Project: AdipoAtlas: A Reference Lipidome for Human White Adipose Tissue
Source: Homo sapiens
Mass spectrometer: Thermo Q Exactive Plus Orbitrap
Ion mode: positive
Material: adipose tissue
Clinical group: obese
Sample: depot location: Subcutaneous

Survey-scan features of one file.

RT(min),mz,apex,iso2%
5.55,198.185,4.7e6,-
5.59,158.012,7.2e6,-
5.66,151.098,4.1e6,-
5.67,158.012,7.5e6,-
5.68,157.975,1.0e7,37
5.68,199.039,4.2e6,-
5.74,151.098,4.2e6,-
5.75,158.027,4.6e6,-
5.77,150.104,4.5e6,83
5.78,199.001,2.0e7,-
5.78,181.028,1.2e7,-
5.78,200.997,7.8e6,13
5.78,265.203,7.1e6,-
5.78,158.012,5.1e6,-
5.80,214.090,5.8e7,-
5.80,163.098,5.5e6,-
5.85,199.001,1.8e7,38
5.85,181.028,1.0e7,-
5.85,187.058,4.8e6,-
5.88,157.975,8.7e6,37
5.88,158.012,5.5e6,-
5.98,181.028,6.0e6,-
5.98,180.978,5.3e6,-
6.00,262.981,9.0e6,-
6.00,344.984,7.6e6,-
6.00,284.972,6.7e6,-
6.01,158.027,4.4e6,-
6.04,186.995,4.2e8,1
6.04,269.004,5.4e6,-
6.04,543.981,4.7e6,-
6.06,435.008,8.2e6,-
6.06,268.990,6.6e6,-
6.06,679.514,4.2e6,-
6.07,254.983,7.3e6,-
6.09,884.522,5.0e6,-
6.10,268.998,1.1e9,1
6.10,433.004,3.9e8,-
6.10,351.001,3.7e8,1
6.10,515.007,3.0e8,3
6.10,597.010,1.6e8,4
6.10,679.013,1.2e8,5
6.10,761.016,8.2e7,5
6.10,843.019,6.5e7,6
6.10,925.022,4.1e7,5
6.10,1007.025,2.9e7,7
6.10,1089.028,1.4e7,8
6.10,802.017,1.2e7,-
6.10,720.014,1.2e7,-
6.10,884.020,1.1e7,-
6.10,966.023,7.5e6,-
6.10,1171.031,5.7e6,10
6.10,584.983,5.6e6,-
6.10,843.520,5.6e6,-
6.10,638.012,5.3e6,-
6.10,761.517,4.8e6,-
6.10,720.516,4.8e6,-
6.10,1048.026,4.7e6,-
6.10,925.523,4.4e6,-
6.10,253.066,4.3e6,-
6.11,236.071,1.4e7,6
6.16,814.571,9.6e6,-
6.16,268.991,4.8e6,-
6.16,812.555,4.5e6,-
6.16,268.992,4.2e6,-
6.20,870.558,8.0e6,16
6.24,788.556,3.1e7,12
6.24,766.574,2.2e7,11
6.24,832.582,1.8e7,12
6.24,810.600,1.4e7,13
6.24,914.585,7.2e6,13
6.24,786.540,4.7e6,-
6.25,830.567,8.0e6,-
6.25,828.550,5.3e6,-
6.25,163.098,4.2e6,-
6.28,214.089,4.5e7,-
6.32,804.550,3.4e7,7
6.32,790.571,6.4e6,-
6.32,886.553,6.1e6,-
6.32,816.587,4.0e6,-
6.33,782.569,5.0e7,-
6.33,794.605,6.5e6,-
6.33,770.606,4.2e6,-
6.36,780.553,6.9e6,-
6.36,812.616,6.4e6,-
6.37,284.972,7.9e6,-
6.38,768.590,1.0e7,-
6.38,744.590,1.5e7,13
6.38,764.556,1.4e7,-
6.40,786.600,4.2e7,25
6.40,742.574,3.5e7,-
6.40,784.584,2.5e7,-
6.40,808.582,2.0e7,-
6.40,806.567,1.1e7,-
6.41,202.969,4.9e6,10
6.41,199.001,4.9e6,39
6.44,163.098,4.5e6,-
6.44,158.027,4.3e6,-
6.47,742.574,1.0e7,-
6.47,186.995,4.9e6,-
6.48,786.599,5.4e7,-
6.48,784.584,2.4e7,-
6.48,808.581,1.4e7,-
6.48,806.566,6.4e6,-
6.48,810.598,5.7e6,8
6.51,782.566,3.3e7,-
6.51,716.558,5.4e6,-
6.51,199.001,5.1e6,-
6.52,762.590,1.8e7,2
6.52,718.574,1.1e7,-
6.52,198.185,4.3e6,-
6.55,760.584,1.8e8,-
6.55,758.568,1.6e8,-
6.55,780.550,2.9e7,-
6.55,770.605,5.4e6,-
6.55,719.577,5.4e6,-
6.57,753.613,9.0e7,11
6.57,752.606,5.7e6,-
6.57,746.569,4.3e6,-
6.57,690.542,4.2e6,7
6.58,732.553,7.0e7,-
6.58,775.594,2.1e7,11
6.58,754.535,1.7e7,-
6.58,756.553,1.4e7,-
6.58,744.589,9.7e6,-
6.58,746.606,8.7e6,10
6.58,199.001,5.1e6,-
6.58,730.537,4.8e6,-
6.60,214.089,5.5e7,-
6.64,734.568,5.1e7,10
6.64,181.028,4.5e6,-
6.65,706.537,2.0e7,9
6.65,720.553,4.8e6,10
6.69,214.089,5.4e7,-
6.70,720.590,5.4e6,-
6.70,297.092,5.3e6,-
6.70,186.995,4.2e6,-
6.75,214.090,5.2e7,-
6.76,275.110,2.0e7,1
6.76,253.128,1.3e7,1
6.76,270.154,1.2e7,-
6.76,297.092,7.7e6,-
6.76,186.995,5.9e6,-
6.76,734.569,5.7e6,10
6.76,760.585,5.5e6,10
6.76,706.538,5.2e6,9
6.76,758.569,5.0e6,-
6.76,732.553,4.0e6,-
6.82,199.001,8.5e6,41
6.82,181.028,6.1e6,-
6.83,198.185,5.0e6,-
6.84,214.090,5.6e7,-
6.85,158.027,5.4e6,-
6.85,163.098,4.9e6,-
6.87,186.995,4.3e6,-
6.92,214.090,5.9e7,-
6.93,268.998,4.4e6,-
6.99,181.028,6.2e6,-
7.02,163.098,6.3e6,-
7.02,158.027,6.9e6,-
7.07,163.098,5.5e6,1
7.08,199.001,7.9e6,39
7.08,181.028,6.1e6,-
7.08,186.995,4.3e6,-
7.08,540.330,4.0e6,-
7.11,214.089,5.6e7,-
7.13,163.098,4.6e6,-
7.17,181.028,4.9e6,-
7.18,314.181,2.7e7,1
7.18,319.136,1.1e7,1
7.18,199.001,7.5e6,40
7.18,297.154,7.0e6,1
7.25,214.090,5.2e7,-
7.28,214.090,5.0e7,-
7.33,214.090,6.3e7,-
7.33,163.098,5.4e6,-
7.35,199.001,8.3e6,37
7.35,181.028,6.5e6,-
7.42,163.098,5.1e6,-
7.44,199.001,6.8e6,-
7.46,214.090,6.7e7,-
7.46,158.027,6.3e6,-
7.52,813.683,2.2e7,10
7.52,811.668,1.2e7,-
7.57,158.027,6.1e6,-
7.57,163.098,6.1e6,-
7.58,813.683,3.3e7,-
7.58,785.652,1.9e7,-
7.58,811.668,1.1e7,-
7.58,705.590,7.1e6,10
7.58,799.668,6.7e6,-
7.58,181.028,4.4e6,-
7.63,788.671,1.2e7,-
7.63,801.684,5.2e6,13
7.66,757.621,8.7e6,-
7.67,738.646,2.8e7,10
7.67,787.668,2.4e7,-
7.67,759.637,1.8e7,10
7.72,815.699,6.8e6,15
7.72,562.343,4.5e6,-
7.72,731.605,2.9e7,11
7.72,729.590,1.4e7,-
7.72,199.001,7.0e6,37
7.72,181.028,5.4e6,-
7.74,214.089,6.8e7,-
7.78,163.098,6.4e6,-
7.78,158.027,6.1e6,-
7.81,703.574,2.1e8,10
7.81,701.558,3.7e7,-
7.81,358.207,1.6e7,1
7.81,725.555,1.2e7,9
7.81,184.073,5.2e6,-
7.86,689.559,1.1e7,9
7.87,199.001,5.3e6,-
7.89,163.098,4.1e6,-
7.90,675.543,2.8e7,8
7.90,426.357,4.4e6,3
7.91,584.356,4.3e6,-
7.92,199.001,6.0e6,41
7.92,181.028,4.5e6,-
7.94,163.098,6.5e6,-
7.98,704.578,5.4e6,-
8.00,647.512,3.8e7,9
8.00,703.574,1.2e7,-
8.00,403.361,9.9e6,3
8.00,199.001,6.3e6,41
8.00,198.185,5.3e6,-
8.00,669.494,4.2e6,7
8.00,584.356,4.2e6,-
8.00,562.343,4.1e6,-
8.05,214.089,5.1e7,-
8.06,199.001,6.4e6,-
8.06,181.028,4.8e6,-
8.06,584.356,4.3e6,-
8.10,163.098,6.3e6,-
8.10,214.090,7.5e7,-
8.15,529.399,1.4e7,4
8.15,480.345,8.8e6,4
8.19,381.367,4.3e6,-
8.23,199.001,6.1e6,-
8.23,606.369,4.8e6,3
8.23,496.340,1.1e7,4
8.29,544.339,7.2e6,-
8.30,214.090,7.3e7,-
8.30,163.098,6.4e6,-
8.32,524.371,1.6e7,5
8.33,529.399,8.9e7,4
8.33,528.393,5.7e6,-
8.33,198.185,5.6e6,-
8.33,181.028,5.5e6,-
8.34,522.355,2.1e7,3
8.34,402.233,1.4e7,2
8.34,551.381,8.8e6,4
8.34,407.188,5.6e6,2
8.34,584.356,5.0e6,-
8.39,214.090,7.9e7,-
8.39,158.027,7.0e6,6
8.39,163.098,5.9e6,-
8.41,529.399,3.7e7,4
8.41,522.355,9.7e6,4
8.41,402.233,6.2e6,-
8.41,551.381,4.1e6,-
8.42,520.340,1.9e7,-
8.44,496.340,4.9e7,4
8.44,518.322,5.4e6,-
8.49,199.001,6.9e6,41
8.49,606.369,5.6e6,-
8.49,181.028,5.2e6,-
8.55,214.090,6.4e7,-
8.55,163.098,5.2e6,-
8.56,199.001,6.6e6,37
8.56,496.340,6.6e6,4
8.56,606.370,5.9e6,-
8.57,181.028,7.2e6,-
8.62,628.383,4.0e6,-
8.65,214.090,6.8e7,-
8.65,158.027,6.2e6,-
8.73,198.185,5.5e6,-
8.80,446.259,9.5e6,2
8.82,163.098,6.2e6,-
8.83,214.090,6.6e7,-
8.89,181.028,6.8e6,-
8.89,199.001,6.8e6,38
8.89,628.383,5.7e6,-
8.89,606.370,4.5e6,-
8.93,214.090,6.0e7,-
9.00,163.098,5.6e6,-
9.00,628.382,4.6e6,-
9.00,291.236,4.0e6,-
9.04,214.090,7.0e7,-
9.06,181.028,6.0e6,-
9.08,163.098,5.8e6,-
9.09,214.090,7.5e7,-
9.16,199.001,6.4e6,38
9.16,198.185,5.4e6,-
9.17,181.028,6.1e6,-
9.17,628.382,5.8e6,-
9.24,214.089,6.5e7,-
9.25,490.286,5.9e6,4
9.31,214.089,6.4e7,-
9.31,163.098,6.3e6,-
9.35,181.028,6.0e6,-
9.37,214.090,7.8e7,-
9.38,158.027,7.3e6,-
9.42,214.090,7.7e7,-
9.50,199.001,6.4e6,-
9.50,181.028,6.2e6,-
9.52,214.089,6.9e7,-
9.55,181.028,4.6e6,-
9.57,158.027,8.1e6,-
9.58,650.396,4.5e6,-
9.59,181.028,5.2e6,-
9.63,158.027,6.9e6,-
9.64,650.395,4.4e6,-
9.69,214.090,6.9e7,-
9.70,235.238,5.8e6,-
9.74,214.089,7.6e7,-
9.77,235.238,1.4e7,-
9.81,235.238,2.0e7,-
9.86,235.238,1.9e7,-
9.89,199.001,6.3e6,-
9.90,181.028,7.0e6,-
9.93,163.098,6.3e6,-
10.01,214.090,8.2e7,-
10.01,158.027,7.8e6,4
10.01,163.098,6.7e6,-
10.07,199.001,6.7e6,40
10.08,181.028,6.2e6,1
10.10,214.090,7.8e7,-
10.10,158.027,6.8e6,-
10.13,163.098,5.4e6,-
10.15,181.028,5.2e6,-
10.15,199.001,5.9e6,-
10.20,214.090,7.1e7,-
10.20,163.098,5.4e6,-
10.26,181.028,6.0e6,-
10.27,199.001,6.0e6,39
10.29,214.090,6.1e7,-
10.33,163.098,5.9e6,1
10.36,198.185,5.7e6,-
10.39,199.001,6.1e6,39
10.40,181.028,7.2e6,-
10.43,214.090,7.1e7,-
10.46,214.090,7.9e7,-
10.46,158.027,7.2e6,-
10.46,163.098,6.7e6,-
10.49,199.001,6.7e6,37
10.49,181.028,5.8e6,-
10.58,163.098,5.1e6,-
10.66,214.090,6.4e7,-
10.71,181.028,7.0e6,-
10.81,214.090,7.9e7,-
10.81,158.027,7.1e6,-
10.81,163.098,5.6e6,-
10.86,214.090,6.1e7,-
10.89,163.098,5.5e6,-
10.92,198.185,5.4e6,-
10.97,214.090,6.5e7,-
10.97,158.027,5.9e6,-
11.02,158.027,6.1e6,-
11.02,163.098,5.1e6,-
11.09,214.090,7.2e7,-
11.12,163.098,6.0e6,-
11.19,163.098,6.0e6,-
11.26,214.090,6.5e7,-
11.30,181.028,6.5e6,-
11.33,163.098,4.5e6,-
11.39,214.090,7.0e7,-
11.43,163.098,6.0e6,-
11.44,214.090,8.2e7,-
11.44,158.027,7.9e6,-
11.46,199.001,6.9e6,39
11.46,198.185,5.8e6,-
11.51,163.098,4.6e6,-
11.63,214.090,6.9e7,-
11.69,158.027,7.9e6,-
11.77,158.027,7.1e6,-
11.78,199.001,6.6e6,39
11.79,151.098,7.1e6,-
11.79,153.113,6.1e6,-
11.80,158.027,9.9e6,-
11.85,165.113,6.3e6,-
11.86,163.098,1.2e7,-
11.87,199.001,9.1e6,-
11.90,161.082,4.9e6,-
11.91,158.027,1.2e7,-
11.94,199.001,7.7e6,41
11.94,165.113,4.8e6,-
12.02,151.098,1.2e7,-
12.02,153.113,9.7e6,2
12.02,165.114,7.5e6,2
12.02,192.124,5.4e6,4
12.02,178.109,4.3e6,-
12.15,214.090,1.1e8,-
12.17,199.001,4.5e6,-
12.19,158.027,1.4e7,-
12.20,217.120,4.6e6,-
12.20,169.108,4.6e6,3
12.21,165.077,4.3e6,-
12.24,163.098,1.6e7,-
12.31,158.027,1.4e7,-
